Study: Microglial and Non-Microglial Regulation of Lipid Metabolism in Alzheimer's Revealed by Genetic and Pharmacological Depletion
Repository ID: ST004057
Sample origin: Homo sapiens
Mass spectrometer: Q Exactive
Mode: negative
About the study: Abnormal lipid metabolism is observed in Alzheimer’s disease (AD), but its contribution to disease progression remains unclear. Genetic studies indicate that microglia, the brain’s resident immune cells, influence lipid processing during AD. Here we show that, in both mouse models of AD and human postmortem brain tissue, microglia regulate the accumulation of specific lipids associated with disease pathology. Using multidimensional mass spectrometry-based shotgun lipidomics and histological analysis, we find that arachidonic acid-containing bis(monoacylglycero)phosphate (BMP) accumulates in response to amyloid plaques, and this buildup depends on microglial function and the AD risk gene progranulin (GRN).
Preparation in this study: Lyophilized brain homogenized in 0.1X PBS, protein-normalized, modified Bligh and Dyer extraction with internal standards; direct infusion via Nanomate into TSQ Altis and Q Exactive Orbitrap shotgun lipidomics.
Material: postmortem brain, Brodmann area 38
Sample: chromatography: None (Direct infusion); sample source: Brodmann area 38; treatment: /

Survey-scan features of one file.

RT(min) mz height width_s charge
1.50 697.958 7.6e4 8 -
1.50 845.558 7.3e4 4 -
1.50 746.463 7.1e4 8 -
1.50 835.169 6.1e4 3 -
1.50 709.936 5.9e4 5 -
1.50 578.341 5.8e4 2 -
1.51 879.493 1.3e5 15 -
1.51 908.632 1.2e5 29 -
1.51 759.973 1.1e5 12 -
1.51 900.615 9.9e4 3 -
1.51 848.501 9.6e4 28 -
1.51 817.529 9.5e4 16 -
1.51 771.528 9.0e4 13 -
1.51 905.650 8.7e4 4 -
1.51 588.274 7.7e4 3 -
1.51 876.615 7.6e4 8 -
1.51 799.531 7.4e4 7 -
1.51 779.536 6.4e4 4 -
1.52 602.314 1.2e5 26 -
1.52 738.953 1.1e5 7 -
1.52 795.529 8.2e4 14 -
1.52 552.268 8.0e4 7 -
1.52 762.514 8.0e4 10 -
1.52 596.386 7.5e4 3 -
1.52 975.776 7.4e4 22 -
1.52 680.568 6.5e4 7 -
1.53 806.563 1.1e5 9 -
1.53 767.513 6.0e4 8 -
1.54 811.561 1.1e5 7 -
1.54 835.566 1.1e5 14 -
1.54 844.555 1.1e5 10 -
1.54 748.494 1.1e5 14 -
1.54 751.521 7.5e4 14 -
1.54 736.434 7.2e4 4 -
1.54 842.539 5.7e4 5 -
1.54 678.618 4.8e4 5 -
1.55 709.456 1.1e5 7 2
1.55 844.538 8.5e4 7 -
1.55 846.783 8.3e4 3 -
1.55 719.482 8.2e4 5 -
1.55 640.341 7.5e4 20 -
1.55 833.872 6.3e4 4 -
1.56 804.547 1.2e5 4 -
1.56 996.555 1.1e5 4 -
1.56 732.475 1.0e5 27 -
1.56 787.561 9.3e4 3 -
1.56 834.262 8.8e4 14 -
1.56 712.434 8.6e4 6 -
1.56 678.467 8.3e4 14 -
1.56 884.594 8.2e4 4 -
1.56 807.567 7.4e4 8 -
1.56 773.988 7.3e4 13 -
1.56 960.927 7.0e4 4 -
1.56 980.559 6.3e4 8 -
1.57 821.546 1.1e5 5 -
1.57 790.495 9.5e4 6 -
1.57 834.778 8.7e4 7 -
1.57 823.560 8.5e4 15 -
1.57 843.509 7.3e4 3 -
1.58 582.278 1.1e5 9 -
1.58 820.768 8.6e4 4 -
1.58 780.580 8.2e4 3 -
1.58 724.444 7.5e4 6 -
1.58 754.491 7.3e4 8 -
1.58 809.565 6.1e4 5 -
1.59 619.382 7.1e4 4 -
1.59 770.945 6.4e4 3 -
1.60 885.598 6.1e4 19 -
1.61 869.546 1.2e5 10 -
1.61 724.426 7.5e4 2 -
1.61 781.510 6.6e4 5 -
1.61 580.958 6.1e4 3 -
1.61 973.829 6.0e4 4 -
1.61 835.170 4.7e4 3 -
1.62 610.446 7.8e4 3 -
1.62 723.450 6.6e4 8 -
1.62 658.376 6.6e4 9 -
1.64 721.958 9.4e4 4 -
1.65 797.044 1.3e5 9 -
1.65 718.496 6.5e4 4 -
1.66 619.378 1.1e5 8 -
1.66 730.981 9.3e4 6 -
1.66 908.632 9.0e4 4 -
1.66 776.935 5.8e4 5 -
1.67 602.514 1.0e5 10 -
1.67 752.543 9.9e4 21 -
1.67 918.654 7.4e4 2 -
1.67 591.852 7.0e4 4 -
1.67 736.387 6.0e4 6 -
1.68 817.528 9.5e4 10 -
1.68 651.401 7.7e4 4 -
1.69 700.933 9.8e4 9 -
1.69 724.426 8.7e4 9 -
1.69 552.268 7.4e4 7 -
1.69 809.566 7.3e4 9 -
1.69 831.530 7.3e4 10 -
1.70 566.948 1.1e5 7 -
1.70 840.525 1.0e5 16 -
1.70 938.825 9.1e4 13 -
1.70 970.931 8.9e4 26 -
1.70 699.490 8.9e4 7 -
1.70 893.529 8.4e4 25 -
1.70 776.501 7.8e4 5 -
1.70 844.598 6.2e4 4 -
1.71 827.512 6.8e4 7 -
1.72 646.608 1.3e5 23 -
1.72 717.520 1.2e5 6 -
1.72 752.553 1.1e5 8 -
1.72 678.902 1.0e5 5 -
1.72 824.929 9.7e4 9 -
1.72 760.941 9.6e4 38 -
1.72 751.521 9.6e4 7 -
1.72 884.593 7.5e4 9 -
1.73 575.942 1.2e5 12 -
1.73 738.954 9.4e4 5 -
1.73 700.981 7.4e4 6 -
1.73 595.910 6.9e4 6 -
1.74 566.518 9.4e4 12 -
1.74 584.351 7.4e4 6 -
1.74 708.933 8.0e4 7 -
1.76 634.942 1.3e5 9 -
1.76 841.925 1.2e5 7 -
1.76 574.952 7.0e4 3 -
1.77 791.932 1.1e5 9 -
1.77 724.938 9.5e4 8 -
1.77 800.926 7.6e4 12 -
1.79 772.542 1.0e5 11 -
1.80 843.426 1.2e5 7 -
1.80 575.952 1.0e5 9 -
1.80 890.923 9.9e4 10 -
1.80 959.415 9.5e4 6 -
1.81 680.951 1.3e5 6 -
1.81 596.351 1.1e5 21 -
1.81 591.945 1.1e5 5 -
1.81 728.899 1.1e5 10 -
1.81 856.563 9.6e4 4 -
1.81 936.929 9.0e4 9 -
1.81 686.851 8.8e4 23 -
1.81 990.915 8.5e4 7 -
1.81 956.914 8.3e4 5 -
1.81 744.512 7.6e4 4 -
1.81 759.530 7.5e4 8 -
1.81 853.838 6.5e4 4 -
1.81 743.435 1.2e5 12 -
1.81 941.915 1.2e5 10 -
1.81 862.610 1.1e5 10 -
1.81 926.419 1.1e5 9 -
1.81 826.427 1.1e5 11 -
1.81 817.928 1.1e5 7 -
1.81 611.498 9.6e4 5 -
1.81 780.944 9.5e4 10 -
1.81 684.938 9.4e4 9 -
1.81 700.980 9.4e4 3 -
1.81 909.418 8.5e4 5 2
1.81 650.937 8.5e4 7 -
1.81 672.875 8.4e4 12 -
1.81 752.842 8.4e4 5 -
1.81 867.924 8.2e4 5 -
1.82 750.930 1.1e5 6 -
1.82 891.918 1.1e5 7 -
1.82 760.435 1.0e5 9 -
1.82 805.600 5.8e4 5 -
1.83 870.938 8.6e4 29 -
1.83 588.501 8.5e4 10 -
1.84 842.497 1.0e5 3 -
1.84 773.487 9.7e4 4 -
1.84 976.415 9.3e4 4 -
1.84 900.616 8.8e4 12 -
1.85 822.572 1.2e5 4 -
1.85 720.853 1.1e5 12 -
1.85 678.902 8.7e4 4 -
1.85 884.593 7.1e4 3 -
1.87 851.553 8.8e4 9 -
1.87 753.010 5.7e4 5 -
1.88 786.558 1.1e5 18 -
1.88 754.492 1.1e5 4 -
1.88 869.546 9.3e4 29 -
1.89 826.933 1.3e5 25 -
1.92 700.980 9.8e4 4 -
1.92 724.426 9.0e4 6 -
1.92 783.494 8.3e4 10 -
1.92 682.440 8.2e4 10 -
1.92 804.547 7.8e4 9 -
1.92 776.516 7.4e4 5 -
1.92 794.498 6.9e4 4 -
1.92 701.414 6.8e4 6 -
1.92 779.537 5.5e4 5 -
1.93 759.472 1.3e5 12 -
1.93 908.632 1.1e5 5 -
1.93 596.386 1.1e5 13 -
1.93 619.379 1.1e5 5 -
1.93 611.498 9.6e4 19 -
1.93 792.523 9.1e4 3 -
1.93 631.467 8.9e4 6 -
1.93 591.852 8.5e4 3 -
1.93 885.599 6.9e4 4 -
1.93 843.530 6.7e4 11 -
1.93 766.389 6.7e4 4 -
1.93 842.539 6.1e4 4 -
1.94 854.490 1.1e5 5 -
1.94 582.278 1.1e5 4 -
1.94 915.579 9.5e4 6 -
1.94 821.546 8.7e4 10 -
1.94 934.655 7.6e4 9 -
1.94 684.581 7.4e4 4 -
1.94 772.479 6.4e4 6 2
1.94 893.529 5.9e4 7 -
1.94 795.529 1.1e5 10 -
1.94 697.958 1.0e5 5 -
1.94 552.268 9.6e4 10 -
1.94 751.521 9.4e4 10 -
1.94 797.044 9.2e4 5 -
1.94 723.451 7.9e4 7 -
1.94 818.497 7.2e4 3 -
1.95 778.534 8.6e4 6 -
1.95 741.011 8.4e4 5 -
1.95 731.498 6.8e4 4 -
1.96 854.574 7.6e4 4 -
1.96 721.514 7.1e4 6 -
1.96 762.514 6.0e4 8 -
1.99 786.558 9.9e4 8 -
1.99 701.989 8.2e4 10 -
1.99 774.498 8.2e4 3 -
1.99 799.532 7.5e4 3 -
1.99 678.619 5.9e4 6 -
2.00 844.555 1.3e5 14 -
2.00 586.345 1.1e5 4 -
2.00 723.490 1.1e5 3 -
2.00 906.513 1.0e5 4 -
2.00 886.499 9.3e4 7 -
2.00 857.459 8.4e4 5 -
2.00 675.441 8.2e4 9 -
2.00 593.565 7.9e4 4 -
2.00 794.498 7.6e4 7 -
2.00 560.471 6.0e4 7 -
2.00 876.929 6.0e4 5 -
2.00 835.168 5.5e4 5 -
2.01 601.492 1.1e5 4 -
2.01 630.372 1.0e5 3 -
2.01 807.566 6.6e4 4 -
2.01 678.238 5.7e4 9 -
2.01 802.509 8.7e4 13 -
2.01 780.578 7.4e4 4 -
2.01 949.520 5.6e4 6 -
2.03 868.942 4.9e4 5 -
2.06 770.945 5.6e4 5 -
2.06 851.543 5.4e4 3 -
2.07 786.558 9.2e4 4 -
2.07 744.511 6.4e4 4 -
2.07 918.534 5.0e4 4 -
2.07 827.557 5.0e4 3 -
2.08 921.645 1.3e5 4 -
2.08 732.476 1.3e5 3 -
2.08 865.569 1.2e5 3 -
2.08 709.958 1.2e5 9 -
2.08 825.925 1.2e5 4 -
2.08 591.350 1.1e5 4 2
2.08 771.529 1.0e5 3 -
2.08 790.495 1.0e5 17 -
2.08 759.494 1.0e5 3 -
2.08 811.562 9.6e4 3 -
2.08 746.965 9.5e4 10 -
2.08 975.774 9.3e4 9 -
2.08 759.530 9.3e4 6 -
2.08 609.483 9.1e4 3 -
2.08 870.938 9.1e4 15 -
2.08 817.528 8.2e4 16 -
2.08 640.341 8.0e4 16 -
2.08 824.569 7.6e4 10 -
2.08 608.385 7.4e4 4 -
2.08 879.598 7.4e4 5 -
2.08 660.948 7.0e4 13 -
2.08 857.460 6.7e4 4 -
2.08 980.559 6.4e4 9 -
2.08 692.461 5.4e4 5 -
2.08 851.555 1.3e5 17 -
2.08 676.943 9.4e4 5 -
2.08 827.450 8.8e4 4 -
2.08 781.510 8.5e4 19 -
2.08 831.530 8.3e4 18 -
2.08 741.514 8.3e4 3 -
2.08 772.981 7.5e4 7 -
2.12 658.377 9.1e4 4 -
2.12 783.533 9.1e4 5 -
2.12 796.571 8.3e4 4 -
2.14 563.499 1.1e5 10 -
2.14 835.566 1.0e5 13 -
2.14 772.479 9.4e4 10 -
2.14 697.456 8.6e4 21 -
2.15 741.010 1.1e5 2 -
2.15 843.509 1.0e5 10 -
2.15 631.467 8.0e4 7 -
2.15 568.533 7.5e4 12 -
2.15 844.598 6.7e4 6 -
2.15 776.936 6.3e4 6 -
2.15 665.508 3.2e4 6 -
2.16 786.557 1.1e5 5 -
2.16 915.579 8.8e4 7 -
2.16 827.513 8.7e4 7 -
2.16 609.483 8.2e4 9 -
2.16 846.783 6.8e4 8 -
2.16 973.829 6.7e4 16 -
2.16 603.350 6.0e4 10 -
2.16 902.539 5.1e4 6 -
2.17 699.490 1.0e5 9 -
2.17 579.852 7.9e4 6 -
2.17 718.460 6.7e4 9 -
2.17 723.450 5.9e4 8 -
2.18 678.467 8.6e4 13 -
2.18 721.515 7.2e4 8 -
2.19 892.922 1.2e5 9 -
2.19 792.508 9.2e4 3 -
2.19 842.925 8.7e4 10 -
2.19 759.933 8.1e4 12 -
2.19 719.482 7.1e4 8 -
2.19 646.608 6.8e4 7 -
2.19 942.919 6.6e4 9 -
2.19 853.838 6.5e4 11 -
2.19 724.444 6.4e4 4 -
2.19 552.267 5.8e4 4 -
2.20 596.385 8.5e4 4 -
2.20 773.486 7.8e4 9 1
2.20 827.450 7.4e4 4 -
2.20 608.386 6.2e4 3 -
2.20 779.536 4.9e4 6 -
2.21 834.468 1.2e5 6 -
2.21 659.544 1.2e5 6 -
2.21 602.514 1.2e5 13 -
2.21 834.783 1.1e5 8 -
2.21 782.528 1.1e5 8 -
2.21 723.510 9.8e4 9 -
2.21 796.509 9.4e4 11 -
2.21 842.497 9.1e4 20 -
2.21 942.800 9.1e4 9 -
2.21 588.274 8.1e4 12 -
2.21 970.931 7.9e4 10 -
2.21 736.434 7.0e4 6 -
2.21 593.565 6.8e4 5 -
2.21 915.634 6.7e4 5 -
2.21 794.499 6.7e4 7 -
2.21 634.366 5.9e4 6 -
2.21 596.351 5.5e4 6 -
2.22 898.500 1.3e5 30 -
2.22 916.492 1.2e5 14 -
2.22 700.981 9.3e4 10 -
2.22 918.654 8.0e4 8 -
2.22 876.615 7.9e4 7 -
2.22 764.003 7.2e4 20 -
2.22 958.913 7.2e4 10 -
2.22 934.655 6.3e4 8 1
2.22 579.350 1.2e5 4 -
2.22 772.981 9.8e4 4 -
2.22 996.555 8.5e4 10 -
2.22 729.009 7.4e4 6 -
2.22 558.309 5.7e4 7 -
2.22 874.600 5.4e4 5 -
2.25 675.944 9.9e4 2 -
2.25 797.044 7.6e4 2 -
2.26 885.586 1.2e5 4 -
2.26 786.558 9.8e4 17 -
2.26 823.560 9.5e4 7 -
2.26 843.530 8.3e4 12 -
2.26 626.946 6.6e4 3 -
2.26 827.556 6.0e4 5 -
2.26 731.989 5.0e4 5 -
2.27 804.547 1.0e5 7 -
2.27 773.989 9.8e4 7 -
2.32 588.501 1.1e5 2 -
2.32 697.958 7.7e4 13 -
2.32 980.559 7.1e4 6 -
2.32 570.335 6.6e4 11 -
2.32 744.510 6.5e4 5 -
2.32 839.589 6.2e4 7 -
2.32 835.170 5.7e4 6 -
2.32 552.267 5.7e4 11 -
2.32 802.510 5.5e4 4 -
2.34 728.554 1.1e5 3 -
2.34 783.494 9.0e4 17 -
2.34 729.488 6.9e4 3 -
2.34 773.547 6.9e4 7 -
2.34 889.569 6.3e4 6 -
2.35 702.509 6.9e4 5 -
2.35 591.852 6.8e4 6 -
2.35 844.599 6.0e4 7 -
2.36 759.472 8.9e4 8 -
2.36 646.608 5.9e4 4 -
2.36 701.989 5.8e4 7 -
2.36 915.634 4.4e4 3 -
2.37 674.478 5.2e4 5 -
2.38 745.551 8.4e4 4 -
2.38 798.557 6.6e4 4 -
2.40 824.569 6.3e4 8 -
2.40 610.446 4.8e4 3 -
2.40 639.457 3.5e4 5 -
2.41 608.946 6.5e4 8 -
2.41 892.478 6.1e4 4 -
2.41 779.535 4.3e4 3 -
2.42 753.010 7.2e4 8 -
2.42 593.565 4.4e4 5 -
2.42 746.966 6.5e4 5 -
